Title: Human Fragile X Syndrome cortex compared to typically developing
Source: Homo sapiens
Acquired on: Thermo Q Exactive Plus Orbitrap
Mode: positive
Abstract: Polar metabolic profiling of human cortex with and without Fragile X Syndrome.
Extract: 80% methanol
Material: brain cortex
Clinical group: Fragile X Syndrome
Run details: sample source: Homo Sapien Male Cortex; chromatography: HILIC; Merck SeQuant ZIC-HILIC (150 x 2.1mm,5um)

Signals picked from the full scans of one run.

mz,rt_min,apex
343.012,9.44,1.2e5
618.073,9.44,9.1e4
324.217,9.44,7.8e4
180.087,9.44,7.3e4
327.009,9.44,7.2e4
231.097,9.46,5.6e5
277.139,9.46,3.4e5
137.046,9.46,2.5e5
144.102,9.46,1.8e5
618.199,9.46,1.4e5
126.092,9.46,8.1e4
130.086,9.46,8.0e4
94.066,9.46,7.0e4
316.284,9.46,6.1e4
424.064,9.46,6.0e4
158.056,9.46,5.1e4
262.103,9.48,4.7e5
185.111,9.48,4.6e5
215.154,9.48,3.6e5
220.004,9.48,2.3e5
305.027,9.48,2.2e5
191.066,9.48,1.5e5
120.966,9.48,1.3e5
100.076,9.48,1.2e5
271.105,9.51,5.6e5
187.071,9.51,2.8e5
292.114,9.51,2.2e5
617.948,9.51,1.3e5
191.103,9.51,8.4e4
255.064,9.51,7.7e4
212.105,9.51,7.1e4
253.008,9.51,7.1e4
339.264,9.51,6.3e4
349.054,9.51,6.2e4
444.960,9.51,5.6e4
283.045,9.53,4.4e5
188.130,9.53,5.3e4
384.115,9.53,5.0e4
114.055,9.53,4.6e4
767.085,9.56,9.4e4
422.978,9.56,8.5e4
338.076,9.58,2.7e5
162.076,9.58,1.0e5
107.071,9.58,8.4e4
266.080,9.58,8.3e4
276.084,9.58,8.0e4
401.918,9.58,6.9e4
118.123,9.58,6.7e4
150.058,9.58,5.3e4
384.150,9.61,3.2e5
299.970,9.61,1.3e5
143.030,9.61,8.4e4
428.275,9.61,6.5e4
402.056,9.61,6.5e4
621.068,9.61,6.4e4
116.062,9.61,5.7e4
344.085,9.63,2.7e5
230.102,9.63,2.6e5
97.029,9.63,1.4e5
379.936,9.63,1.3e5
270.064,9.63,1.1e5
502.944,9.63,8.9e4
134.118,9.63,5.2e4
145.050,9.65,1.0e5
594.559,9.65,9.2e4
161.128,9.65,6.9e4
217.082,9.68,4.7e5
459.902,9.68,1.3e5
213.094,9.68,6.4e4
268.103,9.68,5.0e4
144.982,9.70,4.2e5
221.077,9.70,3.1e5
219.134,9.70,2.1e5
593.059,9.70,1.2e5
679.209,9.70,1.2e5
594.308,9.70,9.6e4
96.045,9.70,6.7e4
113.060,9.70,4.9e4
176.961,9.73,4.5e5
209.059,9.73,2.8e5
306.095,9.73,2.7e5
290.146,9.73,2.5e5
592.934,9.73,1.3e5
293.098,9.73,9.0e4
193.134,9.73,6.9e4
481.884,9.73,5.4e4
243.026,9.75,2.8e5
416.860,9.75,2.6e5
146.980,9.75,1.7e5
203.007,9.75,1.7e5
244.093,9.75,9.6e4
711.935,9.78,2.5e5
336.894,9.78,2.5e5
262.139,9.78,1.9e5
248.088,9.78,1.4e5
438.842,9.78,1.1e5
679.352,9.78,1.0e5
109.029,9.78,1.0e5
381.118,9.78,6.3e4
256.263,9.78,6.3e4
140.126,9.78,5.0e4
256.928,9.80,2.0e5
414.884,9.80,9.7e4
237.090,9.80,8.1e4
158.951,9.80,7.7e4
828.087,9.80,7.6e4
767.006,9.80,7.4e4
380.131,9.80,6.5e4
159.157,9.80,5.1e4
177.958,9.80,5.0e4
710.220,9.82,2.8e5
267.064,9.82,2.8e5
578.678,9.82,1.0e5
720.109,9.82,7.5e4
178.035,9.82,6.7e4
142.123,9.82,5.6e4
245.057,9.85,4.1e5
348.140,9.85,1.4e5
198.076,9.85,7.0e4
278.994,9.87,1.3e5
336.105,9.87,1.3e5
261.200,9.87,1.1e5
710.507,9.87,9.7e4
280.990,9.87,6.8e4
109.101,9.87,5.9e4
193.122,9.87,5.3e4
185.111,9.90,5.0e5
710.077,9.90,3.1e5
578.427,9.90,2.1e5
447.067,9.90,1.7e5
112.051,9.90,1.3e5
830.672,9.90,1.0e5
770.899,9.90,7.9e4
224.073,9.90,7.2e4
122.027,9.90,6.9e4
215.154,9.92,4.6e5
709.934,9.92,3.0e5
324.059,9.92,1.7e5
437.133,9.92,9.8e4
261.030,9.92,6.5e4
310.087,9.92,6.0e4
273.037,9.94,4.1e5
709.790,9.94,2.4e5
621.193,9.94,1.9e5
660.915,9.94,1.9e5
237.016,9.94,1.3e5
120.089,9.94,7.9e4
284.961,9.94,7.8e4
219.005,9.97,3.3e5
660.772,9.97,2.4e5
661.058,9.97,2.2e5
710.363,9.97,2.0e5
621.318,9.97,1.9e5
508.003,9.97,1.6e5
678.922,9.97,1.3e5
89.060,9.97,9.6e4
358.876,9.97,6.8e4
276.155,9.99,4.7e5
104.102,9.99,4.3e5
578.302,9.99,2.0e5
120.081,9.99,2.0e5
348.070,9.99,2.0e5
382.100,9.99,1.5e5
198.097,9.99,1.2e5
594.434,9.99,7.0e4
214.091,10.02,5.3e5
191.066,10.02,3.2e5
313.029,10.02,2.1e5
261.155,10.02,1.9e5
120.066,10.02,1.3e5
664.473,10.02,1.2e5
144.138,10.02,1.1e5
148.097,10.02,1.1e5
227.115,10.02,9.8e4
286.958,10.02,8.5e4
359.085,10.04,5.0e5
205.082,10.04,2.3e5
314.149,10.04,1.8e5
289.162,10.04,1.4e5
405.161,10.04,8.3e4
660.629,10.06,1.4e5
578.552,10.06,1.4e5
213.048,10.06,1.3e5
128.107,10.06,7.1e4
170.093,10.06,6.9e4
484.116,10.09,3.7e5
244.066,10.09,2.5e5
661.201,10.09,1.9e5
176.037,10.09,1.8e5
334.124,10.09,1.7e5
301.017,10.09,1.3e5
824.187,10.09,9.1e4
383.115,10.09,8.9e4
125.071,10.09,8.5e4
172.169,10.09,8.5e4
179.049,10.09,8.3e4
104.097,10.11,5.0e5
104.142,10.11,2.8e5
405.009,10.11,2.6e5
206.158,10.11,1.6e5
303.047,10.11,1.4e5
281.030,10.11,1.4e5
294.112,10.11,1.2e5
398.993,10.11,1.1e5
234.077,10.13,3.3e5
86.035,10.13,1.2e5
346.125,10.13,1.1e5
578.176,10.16,1.9e5
679.066,10.16,1.8e5
190.107,10.16,1.6e5
269.211,10.16,1.3e5
116.107,10.16,1.1e5
383.103,10.16,9.9e4
291.130,10.18,5.1e5
205.118,10.18,4.4e5
132.089,10.18,8.8e4
166.086,10.21,1.8e5
538.167,10.21,1.5e5
150.027,10.21,1.3e5
407.152,10.21,1.2e5
182.084,10.21,1.2e5
130.086,10.21,1.1e5
265.112,10.23,4.5e5
712.149,10.23,1.9e5
319.113,10.23,1.7e5
633.176,10.23,9.8e4
214.099,10.23,8.5e4
142.026,10.23,7.5e4
122.071,10.25,2.4e5
769.240,10.25,2.2e5
408.161,10.25,2.1e5
111.044,10.25,1.0e5
171.100,10.25,9.4e4
287.087,10.28,4.3e5
429.090,10.28,2.9e5
152.057,10.28,1.8e5
225.016,10.28,9.5e4
178.035,10.28,8.9e4
269.077,10.30,1.9e5
309.131,10.30,1.2e5
391.057,10.30,9.6e4
428.098,10.33,5.5e5
449.077,10.33,5.3e5
352.117,10.33,2.9e5
632.173,10.33,2.7e5
298.052,10.33,2.0e5
185.111,10.35,5.6e5
215.154,10.35,4.4e5
158.045,10.35,2.9e5
127.039,10.35,2.1e5
241.082,10.35,1.7e5
373.322,10.35,8.0e4
664.740,10.37,1.1e5
207.005,10.37,1.1e5
88.040,10.37,7.5e4
158.165,10.37,6.6e4
465.051,10.40,9.5e4
334.035,10.42,1.1e5
118.065,10.42,8.5e4
262.140,10.42,5.1e4
417.376,10.45,1.0e5
242.642,10.47,2.4e5
299.085,10.47,1.7e5
111.056,10.47,6.0e4
212.084,10.47,5.9e4
298.187,10.50,2.1e5
187.000,10.50,1.2e5
291.082,10.50,7.7e4
208.982,10.50,6.9e4
146.081,10.50,4.8e4
712.150,10.52,1.0e5
101.060,10.52,9.9e4
170.093,10.52,5.9e4
141.091,10.52,5.3e4
144.066,10.54,8.8e4
134.045,10.54,7.4e4
120.089,10.54,7.3e4
152.071,10.54,6.2e4
286.958,10.54,6.1e4
300.192,10.54,5.8e4
150.058,10.54,5.7e4
130.123,10.54,4.9e4
262.092,10.57,3.2e5
142.948,10.57,1.5e5
188.176,10.57,1.3e5
172.108,10.57,1.3e5
204.147,10.57,1.2e5
290.146,10.57,8.7e4
158.129,10.57,7.1e4
147.065,10.57,6.5e4
213.094,10.57,6.1e4
279.101,10.57,5.4e4
122.027,10.57,5.4e4
247.140,10.57,5.1e4
284.074,10.57,4.9e4
712.078,10.59,8.9e4
276.155,10.59,7.2e4
159.157,10.59,4.8e4
156.102,10.59,4.2e4
283.019,10.62,2.7e5
171.138,10.62,7.8e4
172.169,10.62,7.0e4
305.001,10.62,6.6e4
161.096,10.62,5.8e4
750.255,10.64,1.3e5
750.032,10.64,8.4e4
710.716,10.64,7.3e4
203.142,10.64,6.3e4
339.014,10.64,5.3e4
251.200,10.64,4.7e4
365.105,10.64,4.3e4
164.930,10.67,6.9e4
148.097,10.67,4.6e4
212.087,10.69,6.7e4
355.019,10.69,4.5e4
122.089,10.71,9.4e4
260.197,10.74,1.4e5
220.925,10.74,6.7e4
188.130,10.74,4.9e4
118.091,10.74,4.4e4
142.086,10.76,6.1e4
140.126,10.76,3.7e4
635.142,10.79,5.3e5
238.038,10.79,1.5e5
232.165,10.79,1.1e5
256.263,10.79,5.3e4
83.050,10.79,5.2e4
146.980,10.81,5.5e5
203.223,10.81,5.0e5
146.165,10.81,2.9e5
279.093,10.81,2.2e5
250.051,10.81,1.7e5
94.066,10.81,1.5e5
103.956,10.81,1.5e5
203.007,10.81,1.3e5
183.186,10.81,1.1e5
143.118,10.81,8.5e4
651.113,10.81,8.0e4
657.122,10.81,7.8e4
271.143,10.81,7.8e4
115.087,10.81,7.4e4
308.081,10.81,7.0e4
84.012,10.81,6.3e4
125.107,10.81,5.7e4
484.117,10.81,5.5e4
169.097,10.81,4.9e4
110.060,10.81,4.6e4
129.139,10.84,1.4e5
86.006,10.84,4.6e4
248.076,10.84,4.6e4
126.092,10.84,3.6e4
76.076,10.86,2.4e5
259.092,10.86,2.4e5
89.060,10.86,7.5e4
330.073,10.86,5.6e4
144.102,10.86,4.1e4
263.087,10.88,2.8e5
285.069,10.88,1.1e5
89.071,10.88,7.2e4
141.091,10.88,5.0e4
324.217,10.91,9.1e4
128.954,10.91,7.8e4
375.223,10.91,7.2e4
339.264,10.91,5.9e4
177.958,10.91,4.6e4
115.095,10.91,4.2e4
369.224,10.93,7.5e4
161.980,10.93,5.6e4
175.131,10.93,4.5e4
271.053,10.96,8.5e4
245.077,10.96,8.5e4
83.015,10.96,5.1e4
298.187,10.98,1.7e5
156.138,10.98,5.1e4
150.058,10.98,4.7e4
249.072,11.01,2.0e5
219.170,11.01,1.0e5
188.115,11.01,8.7e4
72.045,11.01,6.5e4
466.013,11.03,8.8e4
109.101,11.03,6.1e4
131.162,11.03,5.6e4
142.123,11.03,5.1e4
444.031,11.06,3.9e5
883.733,11.06,8.1e4
116.062,11.06,5.4e4
113.071,11.06,3.6e4
840.599,11.08,1.2e5
428.275,11.08,6.8e4
309.095,11.08,6.6e4
199.170,11.08,5.4e4
932.663,11.10,1.7e5
98.097,11.10,1.0e5
164.921,11.10,1.0e5
136.084,11.10,6.2e4
157.134,11.10,5.6e4
885.104,11.13,1.6e5
933.386,11.13,9.0e4
146.081,11.13,5.4e4
140.126,11.13,4.3e4
